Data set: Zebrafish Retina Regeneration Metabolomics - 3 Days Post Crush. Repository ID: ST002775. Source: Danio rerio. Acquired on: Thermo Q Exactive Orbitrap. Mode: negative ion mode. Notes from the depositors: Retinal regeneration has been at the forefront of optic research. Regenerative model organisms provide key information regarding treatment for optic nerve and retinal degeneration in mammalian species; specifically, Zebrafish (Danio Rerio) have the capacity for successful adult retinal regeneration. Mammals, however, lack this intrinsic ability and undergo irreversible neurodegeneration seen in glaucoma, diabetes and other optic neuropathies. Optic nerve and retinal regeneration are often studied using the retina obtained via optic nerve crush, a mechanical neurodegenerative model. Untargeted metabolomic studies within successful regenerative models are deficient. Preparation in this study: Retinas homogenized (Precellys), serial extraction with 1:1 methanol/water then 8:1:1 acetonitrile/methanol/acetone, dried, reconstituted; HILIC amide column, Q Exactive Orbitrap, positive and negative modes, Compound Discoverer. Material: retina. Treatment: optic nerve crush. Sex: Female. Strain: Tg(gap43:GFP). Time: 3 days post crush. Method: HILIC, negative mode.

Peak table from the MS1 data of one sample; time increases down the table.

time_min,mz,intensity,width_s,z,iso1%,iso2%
6.64,244.987,4.8e5,9,-,-,-
6.64,187.108,4.5e5,4,-,-,-
6.64,292.017,4.5e5,4,-,-,-
6.64,235.954,4.4e5,4,-,-,-
6.64,125.035,3.9e5,14,-,-,-
6.64,487.179,3.7e5,4,-,-,-
6.64,103.039,3.3e5,28,-,-,-
6.64,378.995,3.0e5,3,-,-,-
6.64,182.986,3.0e5,10,-,-,-
6.64,282.011,3.0e5,4,-,-,-
6.64,283.008,2.6e5,4,-,-,-
6.64,273.884,2.5e5,5,-,-,-
6.64,447.089,2.5e5,13,-,-,-
6.64,499.220,2.4e5,6,-,-,-
6.64,272.087,2.3e5,7,-,-,-
6.64,286.913,2.1e5,4,-,-,-
6.64,350.861,2.1e5,4,-,-,-
6.64,358.989,1.7e5,4,-,-,-
6.64,116.920,1.5e5,14,-,-,-
6.64,443.149,1.5e5,7,-,-,-
6.64,383.115,1.4e5,12,-,-,-
6.64,101.071,1.3e5,13,-,-,-
6.64,185.012,1.2e5,6,-,-,-
6.66,382.101,1.9e6,7,1,16,-
6.66,376.137,1.7e6,5,-,-,-
6.66,219.099,1.1e6,8,1,10,-
6.66,208.934,9.7e5,6,-,-,-
6.66,117.018,9.0e5,22,-,-,-
6.66,154.062,8.4e5,19,1,8,-
6.66,74.015,5.1e5,18,-,-,-
6.66,124.006,3.9e5,19,-,-,-
6.66,210.932,3.6e5,7,-,-,-
6.66,185.093,3.2e5,6,-,-,-
6.66,253.115,2.3e5,10,-,-,-
6.66,237.080,2.3e5,22,-,-,-
6.66,241.050,1.5e5,17,-,-,-
6.66,161.009,1.4e5,23,-,-,-
6.66,550.152,1.3e5,4,-,-,-
6.66,108.041,1.3e5,19,-,-,-
6.66,299.073,1.2e5,4,-,-,-
6.66,214.039,1.1e5,7,-,-,-
6.68,388.015,2.1e6,5,-,-,-
6.68,115.920,1.5e6,14,-,-,-
6.68,78.958,1.1e6,4,-,-,-
6.68,363.125,8.5e5,6,1,17,-
6.68,465.992,3.8e5,3,-,-,-
6.68,85.028,2.9e5,19,-,-,-
6.68,203.033,2.7e5,17,-,-,-
6.68,72.008,2.2e5,16,-,-,-
6.68,205.035,2.2e5,54,-,-,-
6.68,140.011,2.1e5,4,-,-,-
6.68,76.030,1.8e5,19,-,-,-
6.68,178.037,1.6e5,17,-,-,-
6.68,181.038,1.5e5,6,-,-,-
6.68,254.016,1.2e5,18,-,-,-
6.69,145.014,1.2e6,20,1,6,-
6.69,326.042,8.0e5,4,-,-,-
6.69,348.024,7.1e5,5,-,-,-
6.69,173.009,6.5e5,25,-,-,-
6.69,429.105,6.5e5,4,-,-,-
6.69,198.015,6.3e5,4,-,-,-
6.69,126.030,6.0e5,5,-,-,-
6.69,556.166,5.8e5,4,-,-,-
6.69,111.008,5.8e5,43,-,-,-
6.69,313.975,5.1e5,4,-,-,-
6.69,275.089,5.0e5,4,-,-,-
6.69,360.119,4.9e5,4,-,-,-
6.69,568.206,4.5e5,4,-,-,-
6.69,330.168,4.3e5,5,-,-,-
6.69,132.923,2.6e5,13,-,-,-
6.69,256.050,2.5e5,19,-,-,-
6.69,210.088,2.2e5,16,-,-,-
6.69,215.046,2.0e5,4,-,-,-
6.69,107.046,1.7e5,16,-,-,-
6.69,516.075,1.5e5,4,-,-,-
6.69,206.971,1.3e5,16,-,-,-
6.69,203.031,1.3e5,6,-,-,-
6.69,523.156,1.2e5,4,-,-,-
6.69,240.019,1.2e5,12,-,-,-
6.69,298.024,1.2e5,23,-,-,-
6.71,160.025,9.4e5,5,-,-,-
6.71,453.103,4.3e5,9,-,-,-
6.71,199.001,3.9e5,22,-,-,-
6.71,460.017,1.9e5,5,-,-,-
6.71,481.999,1.6e5,4,-,-,-
6.71,166.974,1.6e5,7,-,-,-
6.71,271.071,1.1e5,6,-,-,-
6.73,129.055,4.7e5,28,-,-,-
6.73,301.081,3.9e5,7,-,-,-
6.73,94.980,1.6e5,22,-,-,-
6.73,116.034,1.1e5,9,-,-,-
6.75,279.037,1.6e6,14,1,7,-
6.75,190.951,5.0e5,9,-,-,-
6.75,413.012,3.9e5,10,-,-,-
6.75,161.977,2.2e5,15,-,-,-
6.75,195.992,1.7e5,5,-,-,-
6.75,243.028,1.6e5,12,-,-,-
6.75,391.030,1.3e5,10,-,-,-
6.75,212.933,1.1e5,14,-,-,-
6.76,282.945,1.4e6,9,-,-,-
6.76,244.960,1.4e6,12,-,-,-
6.76,182.012,4.8e5,7,-,-,-
6.76,378.935,3.6e5,12,-,-,-
6.76,465.143,3.5e5,7,-,-,-
6.76,356.953,3.4e5,8,-,-,-
6.76,299.011,2.0e5,9,-,-,-
6.76,264.935,1.4e5,7,-,-,-
6.76,366.866,1.3e5,16,-,-,-
6.76,490.928,1.1e5,8,-,-,-
6.78,219.038,1.2e6,15,-,-,-
6.78,288.889,1.1e6,16,1,18,-
6.78,178.884,9.5e5,10,-,-,-
6.78,196.895,9.5e5,14,-,-,-
6.78,211.911,8.7e5,15,1,11,-
6.78,148.032,5.1e5,41,-,-,-
6.78,208.916,3.4e5,16,-,-,-
6.78,268.937,3.2e5,18,-,-,-
6.78,216.028,2.9e5,14,-,-,-
6.78,230.044,2.5e5,15,-,-,-
6.78,156.998,2.2e5,35,-,-,-
6.78,303.013,2.1e5,20,-,-,-
6.78,158.045,1.6e5,16,-,-,-
6.78,357.108,1.4e5,6,-,-,-
6.78,512.910,1.3e5,9,-,-,-
6.80,195.906,1.4e6,29,1,10,-
6.80,243.063,1.0e6,3,-,-,-
6.80,286.082,9.8e5,12,1,10,-
6.80,267.940,4.2e5,19,1,23,-
6.80,189.962,3.9e5,22,-,-,-
6.80,135.029,3.1e5,13,-,-,-
6.80,285.002,2.8e5,18,-,-,-
6.80,196.902,2.7e5,29,-,-,-
6.80,212.909,2.2e5,15,-,-,-
6.80,91.029,2.0e5,7,-,-,-
6.80,130.022,1.9e5,44,-,-,-
6.80,342.912,1.4e5,7,-,-,-
6.80,179.884,1.2e5,8,-,-,-
6.82,326.907,4.3e5,17,1,15,-
6.82,121.040,2.0e5,13,-,-,-
6.82,320.158,1.6e5,9,-,-,-
6.82,293.177,1.6e5,27,-,-,-
6.82,582.192,1.5e5,9,-,-,-
6.82,442.074,1.4e5,8,-,-,-
6.82,112.998,1.4e5,32,-,-,-
6.83,174.088,2.1e6,15,1,7,-
6.83,143.107,1.5e6,59,-,-,-
6.83,131.082,6.8e5,14,-,-,-
6.83,284.951,6.4e5,18,-,-,-
6.83,344.147,5.7e5,4,-,-,-
6.83,344.918,5.2e5,17,1,16,-
6.83,241.020,4.7e5,16,-,-,-
6.83,287.066,2.5e5,13,-,-,-
6.83,146.024,1.8e5,81,-,-,-
6.83,186.040,1.3e5,4,-,-,-
6.83,195.051,1.3e5,40,-,-,-
6.85,135.029,1.8e6,3,-,-,-
6.85,309.110,6.5e5,4,-,-,-
6.85,192.911,5.0e5,28,-,-,-
6.85,189.048,4.3e5,25,-,-,-
6.85,226.996,3.1e5,25,-,-,-
6.85,321.077,1.1e5,5,-,-,-
6.87,246.118,5.8e5,10,-,-,-
6.87,272.091,2.3e5,8,-,-,-
6.87,196.904,1.9e5,25,-,-,-
6.88,362.929,4.8e5,18,1,16,-
6.88,220.046,1.3e5,36,-,-,-
6.88,201.088,1.2e5,14,-,-,-
6.90,309.103,1.2e6,34,-,-,-
6.90,220.119,9.8e5,9,1,10,-
6.90,420.092,8.7e5,16,1,13,-
6.90,295.094,7.7e5,5,-,-,-
6.90,277.087,5.6e5,5,1,10,-
6.90,146.082,3.6e5,10,-,-,-
6.90,140.917,2.4e5,9,-,-,-
6.90,182.988,2.2e5,87,-,-,-
6.90,134.864,1.8e5,30,-,-,-
6.90,317.076,1.6e5,6,-,-,-
6.90,315.049,1.4e5,19,-,-,-
6.92,112.003,6.4e5,4,-,-,-
6.92,246.110,5.4e5,6,-,-,-
6.92,183.988,3.3e5,4,-,-,-
6.92,91.029,2.4e5,12,-,-,-
6.92,212.999,1.4e5,19,-,-,-
6.92,177.040,1.1e5,41,-,-,-
6.94,232.094,3.5e5,8,-,-,-
6.95,263.071,1.2e6,5,1,9,-
6.95,136.107,1.1e6,9,-,-,-
6.95,458.050,6.8e5,9,1,13,-
6.95,424.034,2.5e5,15,-,-,-
6.95,347.054,2.1e5,12,-,-,-
6.95,299.100,1.4e5,5,-,-,-
6.95,357.006,1.3e5,21,-,-,-
6.95,502.012,1.1e5,6,-,-,-
6.97,192.988,4.0e5,20,-,-,-
6.97,480.031,3.4e5,8,-,-,-
6.97,349.038,1.6e5,6,-,-,-
6.97,173.957,1.4e5,16,-,-,-
6.97,233.924,1.3e5,9,-,-,-
6.97,170.057,1.3e5,4,-,-,-
6.97,426.924,1.2e5,17,-,-,-
